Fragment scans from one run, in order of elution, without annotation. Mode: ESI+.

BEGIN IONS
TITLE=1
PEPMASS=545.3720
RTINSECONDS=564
545.3725 999
543.4152 27
341.3006 47
261.1059 43
206.0836 23
205.0798 194
184.0693 32
END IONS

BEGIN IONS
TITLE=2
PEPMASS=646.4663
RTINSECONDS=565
646.4644 999
644.7473 19
644.4034 57
644.0764 28
643.4432 79
643.3405 16
531.3608 21
505.3342 16
392.2472 33
391.2386 145
336.2183 46
335.2135 206
333.2286 16
333.1927 38
311.2509 43
264.2627 16
END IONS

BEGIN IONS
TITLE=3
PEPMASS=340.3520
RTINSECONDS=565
340.3523 999
338.3362 26
88.0749 155
END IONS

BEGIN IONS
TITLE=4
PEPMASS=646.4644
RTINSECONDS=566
646.4667 999
644.4443 47
644.0714 14
643.4476 71
531.3585 16
505.3401 16
392.2444 23
391.2403 133
389.2281 18
336.2207 38
335.2126 234
333.1992 18
311.2536 41
END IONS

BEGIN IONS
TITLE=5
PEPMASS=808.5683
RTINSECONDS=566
808.5671 186
806.5395 42
751.5114 43
750.4994 60
749.4972 112
747.4709 32
627.5189 42
626.5099 47
625.5054 118
623.4919 26
605.5375 24
604.5331 26
603.5269 68
207.9937 33
185.0743 57
184.0703 999
146.9792 219
86.0961 47
END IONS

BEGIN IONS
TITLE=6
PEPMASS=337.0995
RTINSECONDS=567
337.0954 999
100.0745 433
88.0745 865
END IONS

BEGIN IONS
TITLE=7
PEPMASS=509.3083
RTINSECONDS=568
509.3083 999
507.3195 47
85.0273 49
END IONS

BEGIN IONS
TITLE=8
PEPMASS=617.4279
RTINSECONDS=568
617.4292 999
615.5715 42
615.4576 57
615.0624 40
614.7228 87
558.0090 116
539.9951 395
477.9802 220
475.9837 89
455.9776 133
416.9568 37
415.9622 44
393.9558 80
389.2255 56
351.9592 47
335.2163 38
333.1999 102
331.9431 42
END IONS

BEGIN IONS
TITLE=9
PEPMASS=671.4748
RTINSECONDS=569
671.4752 999
669.6116 39
669.4531 38
669.0981 17
668.7651 13
668.6088 72
668.4501 11
392.2439 10
391.2387 54
338.2697 8
337.2672 21
337.2186 7
336.2183 29
335.2129 139
312.2912 36
311.2890 168
284.2621 38
283.2582 165
END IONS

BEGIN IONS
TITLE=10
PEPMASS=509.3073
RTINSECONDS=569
509.3062 999
506.5537 27
85.0278 43
END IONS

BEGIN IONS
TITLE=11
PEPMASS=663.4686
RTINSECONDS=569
663.4697 999
661.4526 163
660.4652 46
640.0811 43
639.7446 29
639.4137 25
538.3564 36
537.3671 100
535.3520 24
531.3931 62
407.2346 55
352.2113 35
351.2103 107
337.2648 51
313.2677 26
311.2876 442
283.2583 374
184.0715 88
END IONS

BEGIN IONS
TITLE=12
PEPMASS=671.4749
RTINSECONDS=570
671.4739 999
669.6115 30
669.4597 28
669.0977 7
668.6071 60
668.4432 6
557.3754 8
531.3522 7
392.2405 14
391.2389 68
338.2692 6
337.2682 20
336.2156 28
335.2133 142
312.2907 38
311.2888 140
284.2620 29
283.2578 145
END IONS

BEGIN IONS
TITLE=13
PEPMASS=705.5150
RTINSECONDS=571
705.5162 999
703.7839 27
703.4993 53
703.4527 113
703.1208 147
702.7857 95
702.4984 18
549.3628 16
423.2631 57
368.2460 18
367.2392 98
339.2821 22
226.9468 28
186.0727 28
185.0726 109
184.0702 806
124.9981 16
86.0956 16
END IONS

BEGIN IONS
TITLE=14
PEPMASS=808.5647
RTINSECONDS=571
808.5573 450
806.5487 46
782.5565 36
751.5109 52
750.4976 79
749.4970 182
747.4772 61
649.5103 38
627.5152 62
626.5099 61
625.5056 149
623.4877 34
604.5272 47
603.5265 73
185.0732 47
184.0697 999
146.9788 348
86.0947 45
END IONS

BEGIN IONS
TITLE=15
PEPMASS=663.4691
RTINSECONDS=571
663.4663 999
661.4576 158
660.4960 46
660.4358 74
660.4011 48
639.7596 42
639.4091 52
537.3674 87
531.3954 62
491.3678 30
407.2265 50
351.2056 80
337.2689 64
331.1761 27
311.2865 377
283.2569 442
184.0686 29
137.1333 29
END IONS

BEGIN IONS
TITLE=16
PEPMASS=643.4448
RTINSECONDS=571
643.4435 999
641.4186 34
640.7512 30
640.5630 23
640.4219 103
640.0804 150
639.7452 68
411.3338 21
391.2390 143
389.2254 75
336.2136 29
335.2133 215
334.2040 49
333.1971 139
313.2689 53
311.2527 43
283.2582 35
227.1236 37
END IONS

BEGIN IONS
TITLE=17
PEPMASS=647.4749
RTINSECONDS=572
647.4747 999
645.4563 153
645.3566 6
644.4467 94
644.3650 6
392.2433 15
391.2372 72
390.2272 10
389.2279 6
336.2177 29
335.2138 121
333.1944 12
313.2659 17
END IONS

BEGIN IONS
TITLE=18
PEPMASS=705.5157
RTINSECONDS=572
705.5145 999
703.7914 71
703.4624 141
703.1216 168
702.7861 179
702.7250 15
702.5536 28
702.4993 22
702.4503 23
424.2666 22
423.2665 73
367.2366 87
339.2895 41
226.9497 31
223.0569 21
186.0759 27
185.0733 93
184.0698 872
END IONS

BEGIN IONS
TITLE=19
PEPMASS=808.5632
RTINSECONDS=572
808.5579 478
806.5468 49
751.5046 58
750.4973 127
749.4941 222
747.4704 50
649.5074 53
627.5183 56
626.5126 69
625.5060 205
604.5281 39
603.5220 86
207.9935 45
185.0724 62
184.0697 999
164.9893 34
146.9790 398
86.0957 58
END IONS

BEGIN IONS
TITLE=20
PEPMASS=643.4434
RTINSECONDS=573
643.4418 999
641.4217 19
640.4123 55
640.0809 113
639.7432 58
483.3616 16
391.2386 118
390.2243 26
389.2220 124
335.2124 218
334.2003 34
333.1974 123
313.2654 67
311.2539 20
283.2566 55
255.2275 17
227.1228 82
171.0986 19
END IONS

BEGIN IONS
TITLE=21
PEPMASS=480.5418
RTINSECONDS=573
480.5410 999
468.3111 71
242.2764 32
217.0450 35
END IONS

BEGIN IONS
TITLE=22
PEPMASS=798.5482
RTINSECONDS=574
798.5480 150
796.5306 74
795.8452 28
795.5164 29
782.5521 45
780.5407 42
740.4797 44
739.4786 100
738.4645 41
737.4617 84
616.4882 45
615.4824 108
614.4700 44
613.4692 114
185.0740 50
184.0696 999
146.9785 112
86.0948 32
END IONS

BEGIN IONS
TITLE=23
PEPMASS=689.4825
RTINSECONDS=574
689.4849 999
687.9673 23
687.4671 363
687.3607 27
686.4586 118
564.3883 31
563.3841 67
561.3701 21
408.2399 36
407.2284 35
375.2091 24
352.2068 27
351.2086 122
339.2859 28
313.2717 22
309.2790 26
184.0690 84
END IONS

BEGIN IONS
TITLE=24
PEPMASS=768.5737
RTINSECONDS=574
768.5750 565
766.8295 110
766.4978 234
766.1555 128
711.5043 82
710.5067 309
709.5015 711
708.4841 57
707.4838 109
625.5114 99
585.5071 90
564.5251 62
563.5265 190
361.2698 65
185.0699 65
184.0701 999
146.9784 430
86.0952 90
END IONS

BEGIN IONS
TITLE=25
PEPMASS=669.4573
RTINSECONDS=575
669.4581 999
667.4431 21
531.3582 12
391.2379 62
390.2276 9
389.2212 83
339.2841 10
338.2687 12
337.2680 51
336.2151 19
335.2113 109
334.2017 35
333.1973 136
312.2910 82
311.2880 417
284.2612 81
283.2572 421
227.1246 16
END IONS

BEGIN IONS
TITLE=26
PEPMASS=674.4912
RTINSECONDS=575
674.4914 473
672.4768 446
671.4717 999
670.4645 21
531.3577 17
392.2414 29
391.2378 140
389.2217 17
339.2824 23
337.2684 14
337.2220 15
336.2159 72
335.2123 256
335.1674 13
334.2013 12
333.2017 21
184.0687 32
END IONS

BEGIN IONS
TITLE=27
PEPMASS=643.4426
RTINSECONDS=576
643.4415 999
641.4460 93
641.4075 50
640.5663 26
640.4474 49
639.7554 26
391.2391 151
390.2266 35
389.2216 195
335.2117 288
334.1962 62
333.1951 334
313.2682 57
293.2047 31
284.2635 26
283.2577 84
228.1262 39
227.1194 60
END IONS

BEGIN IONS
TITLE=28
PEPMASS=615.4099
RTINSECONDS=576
615.4128 999
613.4169 83
613.3728 148
612.4234 60
389.2202 39
339.2844 75
334.2040 25
333.1964 58
278.1391 34
277.1341 188
END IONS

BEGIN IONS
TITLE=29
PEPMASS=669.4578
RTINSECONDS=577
669.4581 999
667.4443 12
391.2363 30
390.2229 16
389.2238 59
339.2820 13
338.2688 14
337.2669 34
335.2121 65
334.1998 34
333.1968 145
313.2947 11
312.2910 68
311.2885 350
311.2352 9
284.2614 70
283.2578 372
227.1220 8
END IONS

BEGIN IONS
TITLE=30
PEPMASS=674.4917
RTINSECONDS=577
674.4933 745
672.4743 458
671.4707 999
671.3406 17
670.4609 18
630.3681 13
392.2385 24
391.2379 160
389.2284 19
339.2839 38
337.2651 17
336.2142 55
335.2129 345
335.1550 15
334.2019 23
333.1989 56
264.2650 16
184.0691 56
END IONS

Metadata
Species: Mus musculus
Instrument: impact
Study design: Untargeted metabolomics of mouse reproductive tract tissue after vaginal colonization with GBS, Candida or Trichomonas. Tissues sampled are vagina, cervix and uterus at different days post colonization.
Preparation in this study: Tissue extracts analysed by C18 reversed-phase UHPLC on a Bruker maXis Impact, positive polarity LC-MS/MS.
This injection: treatment: GBS colonization; method: C18 RP-UHPLC positive maXis Impact; material: uterus
